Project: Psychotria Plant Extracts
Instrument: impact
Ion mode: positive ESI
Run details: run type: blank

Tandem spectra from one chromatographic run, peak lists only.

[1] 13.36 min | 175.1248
- 114.8697 | 110
- 119.0540 | 159
- 120.8720 | 228
- 132.0673 | 175
- 144.0687 | 220
- 145.0744 | 273
- 146.0865 | 363
- 147.0920 | 118
- 157.0805 | 220
- 158.0879 | 208
- 159.0071 | 139
- 159.0929 | 530
- 160.0963 | 999
- 160.1208 | 200
- 161.0970 | 204
- 172.1086 | 204
- 173.1075 | 241
- 175.1265 | 489

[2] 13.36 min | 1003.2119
- 158.9569 | 465
- 176.9730 | 445
- 226.9538 | 999
- 228.9533 | 534
- 232.9093 | 415
- 259.9115 | 415
- 265.9642 | 465
- 322.8585 | 406
- 334.2619 | 425
- 357.1242 | 396
- 362.9082 | 396
- 378.8883 | 504
- 401.9351 | 455
- 524.1552 | 425
- 770.8476 | 396
- 821.0884 | 504
- 967.6689 | 406
- 1001.2220 | 594

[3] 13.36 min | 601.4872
- 118.0117 | 331
- 129.9886 | 424
- 158.9659 | 467
- 164.9875 | 618
- 179.0021 | 597
- 182.9849 | 381
- 188.2244 | 352
- 194.9957 | 661
- 195.9916 | 352
- 197.0035 | 676
- 198.9793 | 338
- 199.9575 | 345
- 214.9808 | 546
- 215.0032 | 352
- 226.9538 | 999
- 228.9992 | 381
- 268.2950 | 402
- 599.3729 | 417

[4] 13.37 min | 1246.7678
- 119.8501 | 203
- 159.9650 | 195
- 170.1455 | 221
- 175.0375 | 195
- 226.9528 | 999
- 294.9408 | 320
- 362.9265 | 528
- 373.9460 | 208
- 430.9178 | 579
- 564.7795 | 199
- 567.8970 | 229
- 587.5643 | 190
- 702.8599 | 281
- 1001.7811 | 199
- 1115.5995 | 225
- 1122.7439 | 195
- 1245.2419 | 190
- 1246.7665 | 203

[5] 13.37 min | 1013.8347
- 193.8110 | 309
- 200.9435 | 513
- 226.9554 | 762
- 227.9606 | 296
- 265.9657 | 999
- 336.9371 | 315
- 356.0869 | 296
- 401.9378 | 749
- 402.9372 | 329
- 430.9185 | 408
- 432.7581 | 401
- 441.9232 | 302
- 469.9191 | 467
- 469.9559 | 486
- 587.5488 | 329
- 605.7730 | 348
- 960.2043 | 296
- 1011.6957 | 329

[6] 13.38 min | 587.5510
- 110.0407 | 17
- 226.9485 | 28
- 243.9472 | 15
- 296.7614 | 15
- 307.1050 | 15
- 458.4245 | 15
- 463.3853 | 16
- 481.4496 | 17
- 515.9571 | 19
- 525.5129 | 15
- 528.9495 | 19
- 539.4052 | 15
- 552.2948 | 20
- 553.3196 | 16
- 580.6321 | 17
- 584.8954 | 16
- 585.4683 | 15
- 587.5492 | 999

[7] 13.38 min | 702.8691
- 149.1312 | 79
- 158.9648 | 566
- 168.9763 | 74
- 197.9807 | 98
- 202.9345 | 72
- 218.9223 | 81
- 226.0379 | 88
- 226.9503 | 999
- 228.9619 | 138
- 230.9841 | 88
- 294.9439 | 147
- 334.1120 | 85
- 362.9175 | 153
- 389.2317 | 87
- 420.8742 | 83
- 580.3175 | 72
- 669.4554 | 98
- 670.4466 | 87

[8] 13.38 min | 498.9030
- 109.1011 | 195
- 156.1287 | 131
- 158.9648 | 999
- 226.9545 | 424
- 267.0961 | 146
- 278.9443 | 38
- 352.1162 | 105
- 369.2645 | 180
- 393.3458 | 146
- 452.2536 | 188
- 496.3057 | 192

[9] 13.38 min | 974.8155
- 138.0200 | 136
- 158.9623 | 237
- 226.9527 | 999
- 265.9681 | 139
- 266.9595 | 120
- 294.9196 | 128
- 294.9420 | 128
- 298.9116 | 120
- 362.9296 | 470
- 430.9149 | 325
- 430.9911 | 120
- 452.8464 | 120
- 495.1934 | 142
- 498.9000 | 172
- 560.3692 | 150
- 566.8996 | 145
- 587.5583 | 156
- 694.8551 | 128

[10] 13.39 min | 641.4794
- 103.0849 | 476
- 119.0016 | 457
- 129.9870 | 390
- 153.0040 | 438
- 154.0097 | 380
- 155.0141 | 542
- 171.0030 | 466
- 175.0582 | 466
- 189.0440 | 409
- 242.9193 | 514
- 254.9962 | 419
- 283.2650 | 685
- 311.2902 | 476
- 373.2943 | 638
- 381.1926 | 438
- 398.9114 | 457
- 555.4378 | 409
- 641.4806 | 999

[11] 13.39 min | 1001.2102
- 126.0686 | 442
- 145.9666 | 452
- 218.9134 | 494
- 226.9531 | 831
- 302.2275 | 431
- 306.9585 | 400
- 333.1414 | 536
- 340.9240 | 452
- 364.9326 | 421
- 401.9283 | 484
- 422.8692 | 410
- 498.8974 | 505
- 576.3831 | 505
- 634.8828 | 431
- 778.3596 | 421
- 915.0039 | 421
- 969.1967 | 400
- 1001.2196 | 999

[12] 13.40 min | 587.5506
- 158.9643 | 36
- 271.1342 | 31
- 300.1750 | 28
- 319.1947 | 25
- 319.8707 | 31
- 373.9289 | 26
- 440.1531 | 25
- 445.6527 | 28
- 458.7302 | 31
- 465.2454 | 30
- 465.3356 | 32
- 519.2749 | 39
- 523.7928 | 27
- 569.3172 | 26
- 570.7708 | 31
- 574.9729 | 28
- 582.8984 | 26
- 587.5464 | 999
